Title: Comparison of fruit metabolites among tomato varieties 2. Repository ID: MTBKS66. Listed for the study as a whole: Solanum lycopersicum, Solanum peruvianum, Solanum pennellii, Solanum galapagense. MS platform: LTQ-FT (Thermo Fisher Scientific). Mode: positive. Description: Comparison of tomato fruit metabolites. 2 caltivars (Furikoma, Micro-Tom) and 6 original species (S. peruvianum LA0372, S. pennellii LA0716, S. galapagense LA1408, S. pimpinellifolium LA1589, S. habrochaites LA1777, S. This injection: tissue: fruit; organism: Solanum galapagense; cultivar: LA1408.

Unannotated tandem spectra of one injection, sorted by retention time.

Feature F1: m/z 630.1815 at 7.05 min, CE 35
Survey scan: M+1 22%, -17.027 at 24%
ProductMz  norm. int.
305.227  21
307.332  75
308.103  16
439.333  11
467.157  20
468.011  30
483.877  24
613.164  100
614.196  45
615.117  20

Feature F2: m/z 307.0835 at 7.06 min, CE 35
ProductMz  norm. int.
130.142  100
162.011  2
179.120  4
218.064  2
231.206  3
276.348  1
285.878  1
289.047  9
290.189  1
299.242  5

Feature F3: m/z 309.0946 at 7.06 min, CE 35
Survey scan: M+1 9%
ProductMz  norm. int.
144.063  3
145.080  2
162.034  22
163.069  22
179.065  78
180.041  100
233.012  6
234.009  22
291.147  8
299.950  2

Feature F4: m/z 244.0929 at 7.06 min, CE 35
ProductMz  norm. int.
95.124  9
143.115  13
169.001  61
198.028  19
202.116  55
208.084  9
222.270  11
226.098  100
227.168  20
234.801  41

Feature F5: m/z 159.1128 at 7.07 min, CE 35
ProductMz  norm. int.
71.039  9
72.086  3
72.950  2
96.991  5
108.084  2
113.153  12
115.101  5
118.091  9
131.133  24
141.069  100

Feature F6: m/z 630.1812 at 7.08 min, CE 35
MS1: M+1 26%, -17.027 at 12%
ProductMz  norm. int.
292.103  45
307.137  23
308.184  44
439.232  40
445.317  46
468.081  48
612.069  100
613.262  87
614.226  97
614.988  43

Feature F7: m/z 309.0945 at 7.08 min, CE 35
ProductMz  norm. int.
144.099  3
145.151  3
162.007  27
163.016  28
179.062  93
180.061  100
233.077  6
234.091  26
273.105  3
291.077  10

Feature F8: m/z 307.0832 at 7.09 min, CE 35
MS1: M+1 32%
ProductMz  norm. int.
130.094  100
179.168  3
220.820  2
231.231  3
257.217  1
260.745  2
289.181  5
289.939  1

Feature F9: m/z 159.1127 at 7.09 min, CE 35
ProductMz  norm. int.
70.084  9
108.972  3
113.059  6
116.040  3
117.068  15
118.081  4
127.142  9
131.090  25
140.992  100
142.029  7

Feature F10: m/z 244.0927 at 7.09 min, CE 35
ProductMz  norm. int.
112.083  100
169.110  1
226.142  2

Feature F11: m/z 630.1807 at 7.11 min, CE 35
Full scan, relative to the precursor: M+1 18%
ProductMz  norm. int.
304.915  37
307.346  81
308.146  98
388.429  33
468.319  47
478.923  74
479.889  80
480.582  45
612.296  100
613.193  40

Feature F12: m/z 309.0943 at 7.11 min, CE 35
ProductMz  norm. int.
145.187  3
162.065  25
163.112  24
179.069  83
180.067  100
233.050  5
234.130  24
246.177  2
273.131  3
291.102  10

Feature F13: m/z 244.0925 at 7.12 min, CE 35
ProductMz  norm. int.
112.082  100
169.058  1
202.066  2
226.040  2
235.065  1

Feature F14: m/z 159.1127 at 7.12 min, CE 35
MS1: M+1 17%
ProductMz  norm. int.
96.926  5
102.011  3
103.017  3
113.045  3
114.148  7
118.141  4
127.136  5
131.071  11
141.115  100
142.180  3

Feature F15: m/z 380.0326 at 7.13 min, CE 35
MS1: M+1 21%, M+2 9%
ProductMz  norm. int.
311.909  100

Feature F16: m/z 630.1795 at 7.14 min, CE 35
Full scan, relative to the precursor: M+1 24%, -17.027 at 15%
ProductMz  norm. int.
305.057  55
307.760  100
481.030  35
482.140  27
560.311  87
571.434  45
611.885  45
613.125  92
614.206  95
615.355  28

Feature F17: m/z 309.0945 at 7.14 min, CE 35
ProductMz  norm. int.
145.095  3
162.005  24
163.130  24
179.069  87
180.154  100
233.020  7
234.023  25
245.110  3
291.113  11
292.176  4

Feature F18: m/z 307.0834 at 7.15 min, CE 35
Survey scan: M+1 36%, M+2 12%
ProductMz  norm. int.
130.112  100
162.099  1
179.133  2
211.184  2
231.054  4
261.163  1
288.158  2
289.201  5
290.234  3
299.189  7

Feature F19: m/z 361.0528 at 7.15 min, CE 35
ProductMz  norm. int.
185.155  26
199.186  35
270.180  22
271.129  14
272.746  11
313.278  13
317.090  17
329.225  14
343.007  100
351.887  31

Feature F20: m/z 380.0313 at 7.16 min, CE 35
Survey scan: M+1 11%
ProductMz  norm. int.
311.901  100

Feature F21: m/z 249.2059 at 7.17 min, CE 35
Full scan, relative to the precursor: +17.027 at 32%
ProductMz  norm. int.
101.061  6
115.060  31
117.059  12
133.127  2
173.076  100
175.135  7
189.132  2
191.073  2
203.093  1
231.055  10

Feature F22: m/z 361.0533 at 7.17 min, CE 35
ProductMz  norm. int.
199.133  35
245.043  21
262.200  37
271.069  67
272.928  45
301.130  25
328.979  25
343.020  100
351.364  23
352.162  52

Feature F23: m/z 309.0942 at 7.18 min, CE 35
ProductMz  norm. int.
162.041  22
163.056  25
179.060  89
180.108  100
233.050  5
234.118  23
245.176  6
246.115  4
281.099  6
291.094  12

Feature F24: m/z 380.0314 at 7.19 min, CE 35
ProductMz  norm. int.
311.956  100

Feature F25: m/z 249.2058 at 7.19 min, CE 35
ProductMz  norm. int.
101.084  7
115.048  35
117.130  15
159.184  1
173.030  100
175.129  8
191.068  2
193.229  2
231.052  10

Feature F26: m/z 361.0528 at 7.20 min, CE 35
ProductMz  norm. int.
185.078  12
199.030  22
270.830  9
273.294  10
288.319  8
294.232  14
326.131  8
342.929  100
344.026  11
352.238  33

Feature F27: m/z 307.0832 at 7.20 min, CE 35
ProductMz  norm. int.
130.026  100
131.082  2
179.045  2
231.193  3
244.239  3
260.951  3
270.204  5
275.737  50
280.040  3
289.043  10

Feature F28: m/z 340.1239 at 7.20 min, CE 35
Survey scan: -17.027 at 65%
ProductMz  norm. int.
144.136  3
157.096  9
171.125  9
175.000  53
189.083  37
287.036  14
303.711  3
304.786  21
307.960  6
322.019  100

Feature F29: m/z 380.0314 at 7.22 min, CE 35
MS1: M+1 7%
ProductMz  norm. int.
311.975  100

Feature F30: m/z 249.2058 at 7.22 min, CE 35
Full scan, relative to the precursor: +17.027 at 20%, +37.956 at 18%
ProductMz  norm. int.
100.992  8
115.109  31
117.010  11
133.042  2
135.040  2
159.122  2
173.024  100
175.173  6
203.095  2
231.072  9

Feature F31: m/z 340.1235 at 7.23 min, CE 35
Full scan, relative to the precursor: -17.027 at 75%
ProductMz  norm. int.
157.114  7
171.060  9
174.962  59
178.064  3
188.990  37
287.109  16
304.704  24
308.080  7
322.074  100
322.980  3

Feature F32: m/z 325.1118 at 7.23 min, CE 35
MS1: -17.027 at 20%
ProductMz  norm. int.
145.021  1
163.007  2
212.111  4
213.117  2
268.215  100
269.224  36
271.123  3
281.995  2
288.865  12
307.026  3

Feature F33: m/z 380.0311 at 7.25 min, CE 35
ProductMz  norm. int.
311.953  100

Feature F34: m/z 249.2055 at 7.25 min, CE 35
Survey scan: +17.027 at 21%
ProductMz  norm. int.
101.139  6
115.046  30
117.126  12
173.004  100
174.994  9
189.166  2
190.960  2
203.092  1
230.967  9

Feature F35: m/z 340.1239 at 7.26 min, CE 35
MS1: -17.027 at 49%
ProductMz  norm. int.
144.058  3
157.077  10
171.040  9
175.013  58
189.079  33
286.977  18
303.980  5
304.825  18
307.979  7
322.016  100

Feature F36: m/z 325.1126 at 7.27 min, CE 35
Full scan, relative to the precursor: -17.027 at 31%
ProductMz  norm. int.
163.062  3
212.185  4
213.116  2
258.983  2
268.142  100
269.184  42
271.122  4
282.074  3
288.838  20
306.973  4

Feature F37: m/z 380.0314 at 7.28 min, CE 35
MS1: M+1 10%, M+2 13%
ProductMz  norm. int.
311.915  100

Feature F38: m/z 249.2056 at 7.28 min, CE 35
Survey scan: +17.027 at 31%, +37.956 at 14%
ProductMz  norm. int.
101.075  4
115.114  33
116.999  13
133.059  2
173.091  100
175.042  7
193.063  2
231.034  7

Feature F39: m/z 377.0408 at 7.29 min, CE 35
ProductMz  norm. int.
307.916  28
308.946  100

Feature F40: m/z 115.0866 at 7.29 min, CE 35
ProductMz  norm. int.
53.064  4
69.051  9
69.975  3
71.064  5
73.093  10
87.117  47
97.044  100

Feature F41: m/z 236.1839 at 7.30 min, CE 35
ProductMz  norm. int.
86.088  100
87.074  57
166.164  7
172.193  1
176.042  7
190.050  6
218.022  5

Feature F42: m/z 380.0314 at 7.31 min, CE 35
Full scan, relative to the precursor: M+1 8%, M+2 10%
ProductMz  norm. int.
311.986  100

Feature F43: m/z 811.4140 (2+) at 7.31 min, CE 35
ProductMz  norm. int.
666.584  11
679.914  12
680.520  38
723.042  13
736.955  100
788.553  19
794.130  7
1164.435  7
1165.557  19
1222.566  6

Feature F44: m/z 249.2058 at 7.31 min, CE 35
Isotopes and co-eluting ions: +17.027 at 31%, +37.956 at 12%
ProductMz  norm. int.
101.006  6
114.979  31
117.114  11
133.126  2
159.133  2
173.047  100
175.014  8
191.034  1
193.225  1
231.106  7

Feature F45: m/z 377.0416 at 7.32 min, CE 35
ProductMz  norm. int.
308.037  37
308.972  100

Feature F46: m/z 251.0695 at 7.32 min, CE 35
ProductMz  norm. int.
105.130  2
122.024  100
130.132  13
185.915  1
186.962  5
188.116  3
205.178  4
233.092  13
234.115  20

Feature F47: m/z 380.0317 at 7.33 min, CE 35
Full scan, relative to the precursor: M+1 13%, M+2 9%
ProductMz  norm. int.
311.937  100

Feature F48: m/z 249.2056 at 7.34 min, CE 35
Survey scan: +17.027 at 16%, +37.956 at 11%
ProductMz  norm. int.
97.124  1
101.121  6
115.002  33
117.096  12
133.088  2
159.114  1
173.099  100
175.081  7
190.951  1
231.003  8

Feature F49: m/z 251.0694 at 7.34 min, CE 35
ProductMz  norm. int.
84.086  1
105.132  2
122.040  100
130.142  12
186.181  1
187.056  5
188.078  3
205.067  3
233.002  14
234.117  21

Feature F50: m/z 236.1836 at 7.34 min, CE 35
ProductMz  norm. int.
150.993  7
166.160  100
172.117  6
176.034  20
180.197  7
190.061  47
208.190  18
217.905  64
219.036  8
230.270  9

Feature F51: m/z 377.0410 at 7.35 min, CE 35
ProductMz  norm. int.
307.975  33
308.975  100

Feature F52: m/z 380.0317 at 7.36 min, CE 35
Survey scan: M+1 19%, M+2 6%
ProductMz  norm. int.
311.881  100

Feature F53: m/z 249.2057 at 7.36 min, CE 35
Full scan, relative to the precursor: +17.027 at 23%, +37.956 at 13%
ProductMz  norm. int.
101.065  6
114.962  30
116.972  14
159.200  2
173.042  100
175.024  6
189.172  1
231.043  8

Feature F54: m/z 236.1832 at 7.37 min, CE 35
ProductMz  norm. int.
86.099  100
87.121  59
166.200  9
176.123  2
190.081  3
208.201  2
217.990  4

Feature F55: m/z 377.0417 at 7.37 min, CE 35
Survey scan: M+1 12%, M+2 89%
ProductMz  norm. int.
307.998  29
308.939  100
358.990  2

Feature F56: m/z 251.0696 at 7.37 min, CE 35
ProductMz  norm. int.
105.136  2
122.099  100
130.083  12
174.202  1
186.146  1
187.048  9
188.101  3
205.162  6
233.012  19
234.028  23

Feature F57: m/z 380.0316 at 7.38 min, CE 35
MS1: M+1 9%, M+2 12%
ProductMz  norm. int.
311.956  100

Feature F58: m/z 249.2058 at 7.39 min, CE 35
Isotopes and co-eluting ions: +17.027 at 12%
ProductMz  norm. int.
101.082  8
114.951  32
117.130  15
173.005  100
174.989  8
191.069  2
193.139  1
231.075  7

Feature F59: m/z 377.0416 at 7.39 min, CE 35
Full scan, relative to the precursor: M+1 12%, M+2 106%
ProductMz  norm. int.
308.017  33
308.985  100

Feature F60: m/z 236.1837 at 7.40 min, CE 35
ProductMz  norm. int.
86.068  100
87.110  56
166.073  7
172.137  1
190.103  3
208.075  1
218.025  4
